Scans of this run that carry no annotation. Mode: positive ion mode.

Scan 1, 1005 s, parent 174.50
158.1533; 100 | 149.0214; 67 | 135.0412; 44 | 163.0388; 25 | 170.0923; 22 | 135.1067; 21 | 152.1429; 19 | 73.0649; 19 | 120.0776; 18 | 107.0484; 16 | 67.0529; 14 | 157.0838; 13 | 119.0520; 13 | 93.0618; 11 | 145.0659; 11 | 131.0447; 11 | 150.0256; 11 | 149.1194; 11 | 162.1095; 10 | 107.0830; 10 | 69.0682; 10 | 112.8940; 10 | 158.0930; 10 | 133.0632; 10 | 121.0292; 10 | 59.0489; 9 | 153.0713; 9 | 79.0542; 9

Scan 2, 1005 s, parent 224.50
205.1574; 100 | 149.0220; 91 | 159.0645; 38 | 220.1792; 35 | 165.0553; 25 | 222.1141; 23 | 206.1591; 22 | 129.0670; 21 | 209.1510; 21 | 177.1246; 20 | 177.0536; 20 | 93.0688; 20 | 91.0535; 19 | 217.1067; 18 | 73.0642; 18 | 145.1007; 17 | 57.0682; 17 | 221.1888; 17 | 119.0475; 17 | 161.0963; 16 | 77.0374; 16 | 133.0997; 16 | 219.1776; 15 | 203.1478; 15 | 207.1630; 14 | 81.0693; 14 | 131.0822; 14 | 95.0846; 13

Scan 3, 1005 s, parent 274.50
149.0224; 100 | 270.3149; 50 | 150.0249; 11 | 271.3203; 10 | 256.2981; 9 | 205.0867; 9 | 158.1883; 4 | 57.0694; 3 | 112.8945; 2 | 121.0273; 2 | 251.1657; 2 | 201.0486; 2 | 251.1094; 2

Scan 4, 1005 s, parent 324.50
181.0484; 100 | 255.1223; 46 | 149.0597; 26 | 199.0612; 20 | 109.0627; 18 | 314.3480; 18 | 153.0539; 17 | 112.8946; 15 | 304.2962; 12 | 312.3255; 12 | 282.2790; 11 | 133.0928; 11 | 311.2275; 10 | 307.1842; 10 | 81.0700; 10 | 320.3004; 9 | 302.2838; 9 | 137.0581; 9 | 114.8924; 9 | 313.3259; 9 | 182.0515; 8 | 215.0199; 8 | 113.0585; 8 | 281.2082; 8 | 95.0847; 8 | 135.0461; 7 | 197.9284; 7 | 59.0539; 7

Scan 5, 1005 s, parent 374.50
372.3125; 100 | 365.2893; 65 | 367.1532; 56 | 149.0241; 45 | 366.2968; 22 | 357.2796; 22 | 85.0285; 17 | 351.1919; 15 | 119.0490; 15 | 237.1128; 13 | 59.0494; 12 | 365.1553; 12 | 173.1550; 12 | 368.1557; 12 | 358.2858; 11 | 206.1552; 10 | 367.2245; 10 | 353.0810; 10 | 313.2391; 10 | 353.2151; 9 | 355.1068; 9 | 356.0850; 9 | 129.0564; 9 | 327.2531; 9 | 144.1020; 8 | 371.3263; 7 | 291.2400; 7 | 369.1992; 7

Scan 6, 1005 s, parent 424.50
357.2793; 100 | 416.3158; 69 | 403.2428; 35 | 358.2832; 25 | 417.3178; 18 | 410.3239; 16 | 375.2945; 12 | 323.2763; 11 | 339.2658; 11 | 341.2785; 10 | 409.2332; 9 | 406.2573; 9 | 415.1483; 8 | 405.1092; 8 | 112.8945; 7 | 359.2876; 6 | 149.0248; 6 | 411.3287; 6 | 405.2524; 6 | 420.3149; 6 | 413.2452; 6 | 376.2879; 6 | 404.2446; 6 | 195.1337; 5 | 416.2024; 5 | 419.3170; 5 | 415.2785; 5 | 389.2557; 5

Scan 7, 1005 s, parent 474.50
337.2730; 100 | 466.2982; 83 | 416.3147; 69 | 184.0737; 66 | 460.2848; 51 | 341.0181; 47 | 445.1186; 39 | 472.2862; 37 | 429.0853; 29 | 417.3201; 29 | 342.0201; 23 | 467.3022; 23 | 461.3044; 22 | 195.1376; 22 | 338.2762; 22 | 465.3410; 20 | 135.1160; 19 | 434.3274; 19 | 446.1210; 19 | 435.3300; 17 | 341.2813; 17 | 147.0647; 16 | 456.3050; 15 | 462.1633; 14 | 430.0822; 14 | 459.2956; 14 | 464.3140; 13 | 413.3088; 13

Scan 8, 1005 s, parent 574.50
558.2974; 100 | 559.2985; 46 | 466.2997; 45 | 568.1511; 34 | 499.2214; 24 | 555.1829; 22 | 560.2968; 20 | 564.2513; 19 | 467.3004; 16 | 568.3396; 15 | 184.0715; 14 | 554.2058; 14 | 555.2930; 13 | 556.1952; 11 | 523.2212; 10 | 313.2735; 9 | 162.9553; 9 | 569.1564; 9 | 565.2521; 8 | 569.3345; 8 | 559.2039; 8 | 500.2188; 7 | 563.3107; 7 | 565.3525; 7 | 551.4050; 6 | 484.3231; 6 | 570.1500; 6 | 566.3137; 6

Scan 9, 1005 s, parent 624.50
616.1749; 100 | 617.1801; 48 | 618.1813; 15 | 557.1603; 7 | 614.1822; 7 | 610.1847; 4 | 558.1612; 4 | 615.1812; 3 | 611.1828; 3 | 619.1810; 3 | 355.0675; 2 | 612.1796; 2

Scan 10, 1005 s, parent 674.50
616.1746; 100 | 617.1801; 41 | 654.1293; 25 | 610.1387; 10 | 618.1813; 10 | 655.1365; 10 | 614.1771; 7 | 672.1432; 7 | 611.1462; 4 | 638.1522; 4 | 615.1753; 3 | 652.1363; 3 | 656.1475; 3 | 661.1617; 3 | 537.1143; 3 | 557.1627; 2 | 429.0873; 2 | 639.1623; 2

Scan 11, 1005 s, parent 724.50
655.1312; 100 | 701.1361; 59 | 616.1683; 57 | 656.1307; 44 | 654.1321; 34 | 611.1494; 25 | 702.1285; 25 | 617.1736; 25 | 673.1432; 18 | 184.0724; 16 | 692.0988; 15 | 648.0944; 14 | 722.1141; 14 | 701.5607; 13 | 703.5641; 12 | 612.1417; 10 | 614.1827; 10 | 613.1411; 10 | 709.4302; 10 | 700.1347; 10 | 701.3806; 9 | 702.5740; 9 | 714.2480; 8 | 719.4658; 8 | 707.4216; 8 | 699.2167; 8 | 674.1422; 8 | 703.1710; 8

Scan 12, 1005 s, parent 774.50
616.1794; 100 | 617.1847; 33 | 758.2234; 32 | 760.2302; 24 | 759.2299; 22 | 754.4338; 21 | 767.3370; 16 | 751.4655; 16 | 754.0770; 14 | 769.4769; 12 | 761.2290; 10 | 755.4311; 10 | 761.3893; 9 | 770.3939; 8 | 281.0547; 8 | 618.1848; 8 | 762.2519; 8 | 759.3707; 8 | 752.0548; 8 | 750.0555; 8 | 753.0032; 8 | 760.0816; 7 | 760.4968; 7 | 765.4521; 7 | 764.4240; 7 | 763.1960; 6 | 751.0383; 6 | 498.4432; 6

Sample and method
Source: Homo sapiens
Mass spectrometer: TripleTOF 5600+
Method: SWATH positive mode
Material: serum
Clinical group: NASH with hepatocellular carcinoma
Project: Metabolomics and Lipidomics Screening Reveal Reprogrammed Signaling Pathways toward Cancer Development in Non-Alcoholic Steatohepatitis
